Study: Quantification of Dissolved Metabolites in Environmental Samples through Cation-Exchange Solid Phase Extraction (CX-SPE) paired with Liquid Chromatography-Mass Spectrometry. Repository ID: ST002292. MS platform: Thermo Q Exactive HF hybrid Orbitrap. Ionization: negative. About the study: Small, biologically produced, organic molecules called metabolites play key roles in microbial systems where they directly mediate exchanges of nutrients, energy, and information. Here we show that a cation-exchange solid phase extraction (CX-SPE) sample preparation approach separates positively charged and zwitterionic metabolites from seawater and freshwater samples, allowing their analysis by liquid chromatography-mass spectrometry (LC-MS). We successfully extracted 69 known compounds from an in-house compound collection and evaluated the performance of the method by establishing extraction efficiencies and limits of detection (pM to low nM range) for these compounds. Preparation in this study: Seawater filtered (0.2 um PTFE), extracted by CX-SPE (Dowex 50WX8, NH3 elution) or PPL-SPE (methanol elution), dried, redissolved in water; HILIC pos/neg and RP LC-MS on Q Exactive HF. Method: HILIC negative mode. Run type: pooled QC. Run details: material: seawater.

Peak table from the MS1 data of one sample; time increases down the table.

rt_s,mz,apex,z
352,145.983,3.8e4,-
353,224.013,1.4e5,-
353,201.006,7.7e4,-
353,193.073,5.3e4,-
353,139.937,5.0e4,-
353,200.057,4.7e4,-
353,205.050,4.6e4,-
353,168.030,4.5e4,-
353,269.249,4.3e4,-
353,393.010,3.6e4,-
354,61.017,1.7e5,-
354,167.053,1.5e5,-
354,379.138,5.6e4,-
354,131.044,4.8e4,-
354,137.071,4.0e4,-
354,129.045,3.7e4,-
355,119.061,1.3e5,-
355,160.051,1.2e5,-
355,132.867,9.6e4,-
355,328.156,5.8e4,-
355,61.027,5.7e4,-
355,243.100,5.6e4,-
355,212.016,5.3e4,-
355,191.057,5.1e4,-
355,255.101,4.5e4,-
355,198.954,4.5e4,-
355,99.925,3.5e4,-
356,149.046,2.0e5,-
356,172.062,2.0e5,-
356,162.078,1.8e5,-
356,121.040,1.5e5,-
356,202.073,1.2e5,-
356,210.079,1.2e5,-
356,125.035,1.1e5,-
356,156.056,9.0e4,-
356,133.059,7.7e4,-
356,199.074,7.5e4,-
356,174.067,7.3e4,-
356,140.046,7.0e4,-
356,117.045,6.7e4,-
356,239.106,6.6e4,-
356,201.089,6.3e4,-
356,164.046,6.2e4,-
356,123.019,5.9e4,-
356,202.991,5.8e4,-
356,197.083,4.9e4,-
356,242.105,4.4e4,-
356,93.020,4.0e4,-
356,108.045,3.7e4,-
356,180.078,3.4e4,-
356,240.089,3.3e4,-
357,83.013,6.0e4,-
358,91.039,6.0e4,-
358,167.836,5.1e4,-
358,254.104,3.5e4,-
358,260.130,7.8e4,-
358,288.910,3.4e4,-
358,152.035,3.4e4,-
358,261.114,3.3e4,-
359,293.177,9.7e4,-
359,473.284,8.2e4,-
359,110.939,6.3e4,-
359,133.065,6.0e4,-
359,61.003,4.7e4,-
359,146.055,4.4e4,-
360,183.004,1.7e5,-
360,134.864,7.3e4,-
360,201.998,5.5e4,-
360,342.135,3.3e4,-
361,139.058,8.0e4,-
361,221.155,5.1e4,-
361,115.050,3.6e4,-
362,61.027,6.3e4,-
363,115.029,6.7e4,-
363,159.030,4.9e4,-
363,229.084,4.6e4,-
363,266.117,4.1e4,-
363,189.089,4.1e4,-
364,226.109,1.2e5,-
368,199.062,3.8e4,-
369,195.906,3.9e4,-
369,124.001,3.7e4,-
369,265.158,3.5e4,-
370,225.077,5.1e4,-
370,100.960,5.1e4,-
371,243.063,4.5e4,-
371,205.007,4.4e4,-
371,156.996,3.4e4,-
372,143.107,2.0e5,-
372,164.035,9.1e4,-
372,191.009,6.8e4,-
372,169.834,4.9e4,-
372,139.975,3.5e4,-
372,281.249,8.4e4,-
372,108.021,4.0e4,-
372,325.157,3.4e4,-
373,61.017,1.8e5,-
373,210.078,1.1e5,-
373,224.093,8.8e4,-
373,142.040,7.9e4,-
373,164.046,6.3e4,-
373,182.047,6.1e4,-
373,227.105,5.7e4,-
373,189.089,5.2e4,-
373,241.085,4.4e4,-
373,257.116,4.3e4,-
373,386.183,4.3e4,-
373,178.062,4.0e4,-
373,132.020,3.4e4,-
374,103.028,7.6e4,-
374,241.072,3.8e4,-
375,90.009,2.6e5,-
375,93.008,2.0e5,-
375,66.009,1.8e5,-
375,89.013,1.3e5,-
375,160.051,1.0e5,-
375,94.040,6.7e4,-
375,176.057,5.4e4,-
375,242.105,5.0e4,-
375,252.101,4.1e4,-
375,94.004,3.8e4,-
375,146.055,3.4e4,-
376,200.094,1.2e5,-
376,174.078,1.1e5,-
376,160.062,9.5e4,-
376,243.100,7.1e4,-
376,152.071,5.5e4,-
376,255.100,5.1e4,-
376,99.055,4.4e4,-
376,158.035,4.2e4,-
376,254.104,3.9e4,-
376,111.008,3.7e4,-
376,147.056,3.7e4,-
376,126.030,3.6e4,-
377,61.006,5.4e4,-
377,285.271,3.7e4,-
378,61.002,2.1e5,-
378,382.208,3.6e4,-
379,110.024,1.0e5,-
379,122.071,6.2e4,-
379,306.059,5.3e4,-
379,241.997,4.3e4,-
379,125.071,3.5e4,-
380,233.155,5.4e4,-
380,162.030,4.3e4,-
380,61.010,4.2e4,-
380,281.037,3.7e4,-
381,111.019,2.2e5,-
381,158.126,5.7e4,-
381,63.991,3.7e4,-
382,279.040,7.1e4,-
382,162.982,3.7e4,-
382,239.093,3.6e4,-
383,171.102,6.8e4,-
384,172.991,1.1e5,-
384,104.024,9.4e4,-
384,76.987,8.3e4,-
384,137.046,5.3e4,-
384,61.027,5.0e4,-
384,179.057,4.8e4,-
384,139.062,3.8e4,-
384,82.960,3.6e4,-
384,112.051,3.4e4,-
384,107.060,3.4e4,-
386,108.019,2.2e5,-
386,134.072,1.6e5,-
386,100.039,1.2e5,-
386,69.008,1.2e5,-
386,146.055,5.3e4,-
386,76.003,4.7e4,-
386,180.078,4.4e4,-
386,193.073,4.0e4,-
386,215.129,3.8e4,-
386,126.030,3.7e4,-
386,176.094,3.7e4,-
386,189.089,3.5e4,-
386,115.050,3.3e4,-
386,136.948,3.3e4,-
387,123.067,1.5e5,-
387,97.040,1.3e5,-
387,140.046,4.5e4,-
387,167.053,1.1e5,-
387,248.055,1.1e5,-
387,237.090,5.5e4,-
387,187.073,5.3e4,-
388,90.009,1.5e5,-
388,223.019,5.8e4,-
388,254.014,5.1e4,-
389,136.991,9.3e4,-
389,226.010,5.6e4,-
389,139.051,4.9e4,-
389,227.105,4.8e4,-
389,199.074,4.3e4,-
390,61.027,6.1e4,-
390,162.893,5.8e4,-
390,170.082,5.3e4,-
390,227.136,5.1e4,-
390,61.009,3.7e4,-
392,64.000,7.3e4,-
392,178.054,5.4e4,-
392,366.036,3.8e4,-
392,247.061,3.6e4,-
392,228.932,3.4e4,-
393,167.053,1.4e5,-
393,173.035,4.2e4,-
393,313.932,3.8e4,-
393,93.017,3.8e4,-
394,156.894,5.0e4,-
394,108.021,3.4e4,-
395,193.050,6.7e4,-
395,108.995,4.4e4,-
395,139.975,4.2e4,-
397,140.986,9.8e4,-
397,159.893,4.7e4,-
397,504.192,3.8e4,-
397,94.962,3.7e4,-
397,162.030,3.6e4,-
398,79.956,2.4e5,-
398,122.035,2.3e5,-
398,108.019,1.2e5,-
398,161.046,8.1e4,-
398,169.053,7.3e4,-
398,109.051,7.2e4,-
398,183.983,4.6e4,-
398,168.030,3.3e4,-
399,188.994,6.7e4,-
399,228.070,3.7e4,-
399,61.010,3.5e4,-
399,228.205,3.5e4,-
399,118.050,3.5e4,-
400,143.071,7.0e4,-
400,241.997,4.3e4,-
400,191.094,4.2e4,-
400,188.094,4.1e4,-
401,119.034,9.0e4,-
401,115.029,3.4e4,-
402,503.208,3.7e4,-
402,156.944,3.6e4,-
403,167.053,1.4e5,-
403,240.871,4.7e4,-
403,94.997,4.1e4,-
403,165.022,3.5e4,-
404,79.956,2.5e5,-
405,61.017,1.4e5,-
405,139.998,4.6e4,-
405,158.072,4.1e4,-
405,99.008,3.3e4,-
406,421.170,6.4e4,-
406,166.093,3.9e4,-
408,215.010,3.8e4,-
409,79.956,2.5e5,-
409,284.981,7.1e4,-
409,420.171,6.8e4,-
409,156.996,5.5e4,-
410,157.012,3.9e4,-
410,622.179,3.5e4,-
410,304.194,3.4e4,-
411,66.009,2.5e5,-
411,147.067,2.4e5,-
411,186.078,2.2e5,-
411,107.024,2.1e5,-
411,108.019,1.7e5,-
411,149.046,1.7e5,-
411,177.078,1.6e5,-
411,162.067,1.6e5,-
411,173.083,1.5e5,-
411,134.072,1.3e5,-
411,123.067,1.3e5,-
411,161.083,1.0e5,-
411,104.024,9.7e4,-
411,84.019,9.4e4,-
411,160.051,8.8e4,-
411,127.051,8.5e4,-
411,174.078,8.4e4,-
411,69.008,7.6e4,-
411,160.062,7.5e4,-
411,158.047,7.5e4,-
411,148.062,6.6e4,-
411,94.040,6.1e4,-
411,61.027,5.7e4,-
411,174.067,4.9e4,-
411,61.005,4.0e4,-
411,137.046,3.7e4,-
411,304.203,3.7e4,-
411,227.105,3.6e4,-
411,199.950,3.6e4,-
412,261.977,7.7e4,-
412,422.995,5.3e4,-
412,189.491,5.3e4,-
412,136.040,4.7e4,-
412,243.100,4.4e4,-
413,373.968,9.3e4,-
413,389.047,9.1e4,-
413,155.988,6.0e4,-
413,61.005,5.4e4,-
413,283.986,4.0e4,-
414,411.091,2.2e5,1
414,257.962,5.0e4,-
414,118.029,4.1e4,-
414,392.997,3.8e4,-
415,95.984,4.6e4,-
416,136.942,4.7e4,-
416,169.834,4.5e4,-
416,237.090,4.4e4,-
416,94.963,4.0e4,-
416,167.836,3.5e4,-
416,151.039,3.5e4,-
417,135.031,2.1e5,-
417,93.008,1.3e5,-
417,79.029,6.0e4,-
417,61.036,5.5e4,-
417,65.997,1.7e5,-
417,116.024,1.2e5,-
417,72.992,1.2e5,-
417,141.001,1.1e5,-
417,133.040,9.5e4,-
417,164.082,7.4e4,-
417,76.987,6.6e4,-
417,158.072,6.4e4,-
417,343.996,5.6e4,-
417,255.101,5.4e4,-
417,148.113,5.3e4,-
417,61.027,5.1e4,-
417,68.024,5.1e4,-
417,134.059,4.6e4,-
417,120.019,4.5e4,-
417,151.051,4.2e4,-
417,140.046,3.9e4,-
417,135.970,3.7e4,-
417,153.030,3.5e4,-
418,167.053,1.6e5,-
418,239.141,1.2e5,-
418,212.018,6.2e4,-
418,160.892,5.2e4,-
418,166.014,5.1e4,-
418,191.010,4.9e4,-
418,193.073,4.2e4,-
419,130.087,1.7e5,-
419,185.045,8.4e4,-
419,139.014,4.0e4,-
419,127.896,3.7e4,-
421,188.004,2.6e5,2
421,84.044,3.8e4,-
423,202.991,1.9e5,2
423,111.044,3.5e4,-
423,133.014,3.4e4,-
423,189.002,3.3e4,-
424,182.994,1.7e5,2
424,170.027,3.4e4,-
424,202.029,3.3e4,-
425,167.053,1.7e5,-
425,328.046,1.6e5,-
425,88.987,1.3e5,-
425,116.034,1.1e5,-
425,99.925,4.4e4,-
425,162.030,3.9e4,-
425,98.966,3.6e4,-
426,143.034,1.0e5,-
426,117.928,7.6e4,-
426,115.014,6.8e4,-
426,95.060,4.6e4,-
426,211.074,4.6e4,-
426,117.045,4.0e4,-
427,161.045,1.0e5,-
428,79.956,2.3e5,-
428,228.070,4.0e4,-
428,157.012,3.4e4,-
429,123.901,1.4e5,-
430,272.019,1.8e5,-
431,142.040,5.8e4,-
431,176.082,4.1e4,-
431,82.960,3.6e4,-
432,118.040,2.6e5,-
432,122.035,2.2e5,-
432,175.062,1.8e5,-
432,144.056,1.5e5,-
432,146.072,1.5e5,-
432,90.009,1.4e5,-
432,135.067,1.4e5,-
432,189.078,1.3e5,-
432,162.078,1.3e5,-
432,134.072,1.2e5,-
432,210.078,1.1e5,-
432,89.014,9.5e4,-
432,216.089,9.1e4,-
432,156.056,8.0e4,-
432,188.057,7.5e4,-
432,228.089,7.3e4,-
432,110.071,7.1e4,-
432,204.089,6.9e4,-
432,188.094,6.4e4,-
432,174.067,6.0e4,-
432,212.132,6.0e4,-
432,191.057,5.3e4,-
432,229.084,4.9e4,-
432,79.029,4.8e4,-
432,199.062,4.5e4,-
432,242.104,4.3e4,-
432,215.129,4.2e4,-
432,199.074,4.1e4,-
